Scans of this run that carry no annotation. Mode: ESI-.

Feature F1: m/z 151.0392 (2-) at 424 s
75.8590  22
76.4773  22
83.6135  28
86.3681  30
91.6404  21
93.0336  38
96.2268  22
101.5125  28
106.0411  71
107.0493  999
107.8838  25
108.0206  46
120.8337  22
121.0287  46
123.0438  84
133.8246  34
136.0154  99
151.0394  867

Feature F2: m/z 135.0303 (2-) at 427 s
59.0129  60
65.0134  76
66.0086  36
71.0128  89
73.0284  99
85.0285  64
92.0244  686
133.0147  22
135.0304  999

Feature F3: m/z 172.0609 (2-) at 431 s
73.0714  12
73.0923  11
74.0234  54
76.3042  12
76.3092  12
79.7381  13
83.4031  14
84.0444  318
91.5061  12
96.0546  14
100.8762  11
110.0597  55
126.0544  49
128.0708  163
130.0501  99
155.9796  14
172.0610  999
184.2830  12

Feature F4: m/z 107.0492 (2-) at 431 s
53.7519  10
55.0772  9
55.1997  9
72.4648  10
72.5669  9
75.7550  12
79.2035  9
79.2383  10
79.3249  9
79.3299  12
79.5908  10
82.8012  17
85.5725  8
86.8426  11
86.8650  11
100.1903  9
107.0493  999
123.0437  16

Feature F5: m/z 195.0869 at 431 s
59.0128  378
69.0333  22
71.0128  437
73.0281  81
85.0280  26
87.0071  88
89.0234  249
97.0280  74
101.0234  272
115.0384  26
119.0337  25
121.0282  19
129.0545  31
145.0493  33
155.8551  26
163.0598  23
177.0758  80
195.0871  999

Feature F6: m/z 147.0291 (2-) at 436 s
57.0331  96
59.0127  999
71.0125  224
72.9916  67
75.0073  382
77.0727  63
77.9422  94
79.8523  62
85.0283  90
89.0233  73
101.0230  72
107.8822  71
112.0002  67
114.3374  61
129.0182  286
133.8353  90
147.0293  487
156.1024  95

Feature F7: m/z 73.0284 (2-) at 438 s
64.7842  11
64.9074  10
65.8252  8
67.4762  10
67.5131  9
70.2904  9
70.3083  10
70.3281  10
70.3539  12
70.4330  8
70.7002  15
73.0285  999
76.6057  12
77.9478  10
80.0154  10
80.0202  12
80.1425  11
87.6318  9

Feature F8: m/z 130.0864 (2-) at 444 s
62.2422  6
70.2410  6
73.3022  7
79.8730  7
81.3214  7
83.4712  6
83.5453  8
86.3628  8
87.5700  6
91.6006  6
91.6873  7
106.3676  7
106.4550  6
107.8757  10
116.2442  6
130.0865  999
133.7733  7

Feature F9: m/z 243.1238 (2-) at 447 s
59.0128  190
61.9872  100
75.9045  9
75.9231  9
79.2560  9
82.9227  10
82.9935  9
86.8233  11
96.2234  9
134.0249  12
139.1120  135
181.1231  185
183.1022  415
199.1340  149
209.1957  9
221.5412  12
225.1134  141
243.1241  999

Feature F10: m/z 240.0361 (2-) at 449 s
61.9873  999

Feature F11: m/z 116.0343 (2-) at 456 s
72.0445  140
74.0237  999
76.7923  21
87.8893  25
107.8794  22
116.0342  108
133.9521  22

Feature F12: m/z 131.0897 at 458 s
77.9418  23
79.9066  23
85.0646  16
131.0901  999

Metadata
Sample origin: Homo sapiens
Acquired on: Thermo Q Exactive HF hybrid Orbitrap
Clinical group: peanut allergic
Material: feces
Time: infancy
This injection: allergic infant: Allergic infant; chromatography: HILIC; SeQuant ZIC-pHILIC (150 x 2.1 mm,5um)
Study: Stool global metabolite levels in peanut allergy (Part 2)
Repository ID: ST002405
